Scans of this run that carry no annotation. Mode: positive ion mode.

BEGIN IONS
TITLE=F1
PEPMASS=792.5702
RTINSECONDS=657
406.427 518
407.380 620
412.825 118
431.111 126
498.977 225
517.177 162
585.053 177
603.284 144
671.106 197
689.216 211
757.601 999
758.708 320
775.272 361
776.271 136
END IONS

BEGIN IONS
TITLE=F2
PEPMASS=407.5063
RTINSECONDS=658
360.402 999
END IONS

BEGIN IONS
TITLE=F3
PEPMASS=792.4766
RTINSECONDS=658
326.925 196
407.432 712
408.393 137
412.957 149
431.223 214
498.786 249
517.139 193
585.150 195
671.067 203
689.125 226
757.515 999
758.594 241
775.214 557
776.223 145
END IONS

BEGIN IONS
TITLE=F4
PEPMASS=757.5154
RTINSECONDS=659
229.202 54
443.363 224
457.512 152
498.698 54
525.461 91
653.567 60
657.541 74
671.462 999
672.507 173
739.620 99
END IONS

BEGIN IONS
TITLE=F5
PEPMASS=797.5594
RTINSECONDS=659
368.430 43
406.350 63
453.310 126
523.609 66
539.317 144
625.359 142
626.327 38
711.316 203
712.421 48
777.645 38
778.554 52
779.649 47
795.639 63
797.548 999
END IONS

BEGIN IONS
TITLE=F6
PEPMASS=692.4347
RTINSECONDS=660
657.453 999
658.488 300
675.316 159
676.485 42
END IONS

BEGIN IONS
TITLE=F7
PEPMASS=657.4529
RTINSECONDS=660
215.219 354
229.273 70
297.234 67
425.444 80
429.418 225
430.413 48
443.329 999
444.337 168
511.353 126
553.327 66
571.391 330
572.445 93
621.516 94
639.560 96
END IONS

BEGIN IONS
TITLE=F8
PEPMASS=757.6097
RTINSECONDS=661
297.181 64
439.395 45
443.332 225
444.452 40
457.410 79
585.049 77
653.389 44
657.644 73
671.536 999
672.573 215
739.555 73
END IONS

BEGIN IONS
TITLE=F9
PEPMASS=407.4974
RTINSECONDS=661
360.339 999
361.388 241
END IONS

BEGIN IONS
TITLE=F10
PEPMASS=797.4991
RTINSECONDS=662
367.317 182
453.279 784
454.374 208
523.579 100
539.339 928
540.336 211
625.289 776
626.405 162
711.313 999
712.352 331
760.769 211
778.134 217
779.441 162
795.676 188
END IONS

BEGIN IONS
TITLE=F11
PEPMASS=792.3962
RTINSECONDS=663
326.984 309
406.396 906
407.398 886
412.801 388
431.094 402
499.081 411
517.219 389
584.999 456
603.277 302
671.100 442
689.225 376
757.048 442
757.663 883
775.138 999
END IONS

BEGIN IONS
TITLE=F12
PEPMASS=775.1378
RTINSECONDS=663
240.971 175
326.921 483
345.029 203
412.122 155
412.801 370
431.161 725
498.944 660
517.141 646
584.877 999
603.306 517
670.631 486
671.235 694
689.329 868
757.139 541
END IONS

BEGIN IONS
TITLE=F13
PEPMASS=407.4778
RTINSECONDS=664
360.372 999
361.331 240
END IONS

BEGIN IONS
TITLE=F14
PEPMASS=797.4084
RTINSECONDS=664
367.252 201
368.441 101
453.252 507
454.244 114
523.495 101
539.313 673
540.417 192
625.319 522
626.367 177
711.399 999
712.461 278
760.699 95
778.278 222
795.612 103
END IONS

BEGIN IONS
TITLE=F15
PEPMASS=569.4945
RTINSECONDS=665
197.223 216
371.204 253
443.448 359
507.469 354
508.477 195
522.613 276
532.497 258
533.350 249
549.460 752
550.611 454
551.398 934
552.374 750
553.459 999
567.452 642
END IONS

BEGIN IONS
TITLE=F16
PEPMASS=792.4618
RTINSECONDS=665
326.990 320
406.399 761
407.418 771
413.002 285
431.161 416
498.963 514
517.259 413
584.950 511
603.180 331
671.014 510
689.244 438
756.965 345
757.617 898
775.199 999
END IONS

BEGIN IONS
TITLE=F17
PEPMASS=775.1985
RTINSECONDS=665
240.930 141
326.830 335
345.199 129
412.458 156
431.278 474
498.286 199
499.065 415
517.160 546
583.603 115
584.981 806
603.320 262
670.855 999
689.224 722
757.033 345
END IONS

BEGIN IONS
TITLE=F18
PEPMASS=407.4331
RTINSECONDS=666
360.372 999
361.366 232
362.384 40
END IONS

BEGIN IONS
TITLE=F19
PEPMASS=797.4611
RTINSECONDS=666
281.279 86
367.235 178
406.385 110
453.273 748
454.310 138
539.383 881
540.313 219
625.415 732
626.480 202
673.928 96
711.411 999
712.438 344
778.322 197
795.737 217
END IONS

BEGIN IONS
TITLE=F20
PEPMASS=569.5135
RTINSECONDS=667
215.169 106
371.325 126
489.293 200
507.361 171
522.670 289
523.673 120
531.231 137
532.489 105
549.445 233
550.681 290
551.417 384
552.375 309
553.386 999
567.479 564
END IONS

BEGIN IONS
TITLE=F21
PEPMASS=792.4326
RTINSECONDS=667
326.972 367
407.445 603
412.862 373
431.220 380
498.801 522
517.133 354
584.978 564
603.287 320
671.108 326
689.194 447
756.985 232
757.681 744
775.239 999
776.230 331
END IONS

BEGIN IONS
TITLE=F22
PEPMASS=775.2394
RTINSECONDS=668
241.051 138
326.993 145
345.228 134
413.041 230
431.290 246
498.797 416
517.121 470
584.904 567
603.305 315
670.876 999
672.061 102
689.251 780
690.334 132
757.055 316
END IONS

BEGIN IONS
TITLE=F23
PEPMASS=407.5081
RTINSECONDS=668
360.403 999
361.378 246
END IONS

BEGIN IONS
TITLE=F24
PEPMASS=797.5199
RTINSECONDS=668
367.218 159
368.340 82
406.494 160
453.275 657
454.414 103
523.562 90
539.265 669
540.211 156
625.421 685
626.438 192
711.394 999
712.502 274
778.142 265
795.595 132
END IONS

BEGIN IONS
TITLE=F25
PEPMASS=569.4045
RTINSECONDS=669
327.303 222
443.364 154
489.163 290
507.557 155
522.596 308
523.506 219
525.233 228
531.712 175
532.575 175
549.476 492
550.572 354
551.525 612
553.178 999
567.511 494
END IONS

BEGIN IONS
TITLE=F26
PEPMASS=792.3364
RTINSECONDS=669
326.940 332
406.419 638
407.423 707
412.900 349
431.110 392
498.963 396
517.238 346
584.985 501
603.168 295
671.065 408
689.254 381
757.640 701
775.140 999
776.198 314
END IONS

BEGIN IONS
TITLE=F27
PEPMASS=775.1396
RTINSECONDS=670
240.903 167
326.775 422
345.213 261
412.830 250
431.160 443
498.947 597
517.230 599
584.398 202
585.096 679
603.175 536
670.484 361
671.104 999
689.191 863
756.980 440
END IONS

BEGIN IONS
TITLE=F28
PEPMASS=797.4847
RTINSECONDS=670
281.249 123
367.240 173
453.329 714
454.349 158
523.589 103
539.436 823
540.379 257
625.335 789
626.391 246
711.469 999
712.369 306
713.635 107
778.138 290
795.683 115
END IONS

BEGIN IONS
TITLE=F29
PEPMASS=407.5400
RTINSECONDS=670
361.448 999
362.416 165
389.425 65
END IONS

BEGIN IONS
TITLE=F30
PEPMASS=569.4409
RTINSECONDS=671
281.178 157
327.361 170
489.176 391
522.617 224
523.451 214
524.824 139
532.647 150
533.374 181
549.374 378
550.461 344
551.428 593
552.655 287
553.497 999
567.411 844
END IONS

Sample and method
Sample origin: Halococcoides cellulosivorans
Instrument: LTQ XL
Setting: hypersaline lake isolate
Material: archaeal biomass lipid extract
Title: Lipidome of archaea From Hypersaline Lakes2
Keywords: amylolytic natronoarchaea, sulfur-respiring haloarchaea, hypersaline lakes, lipids, archaea
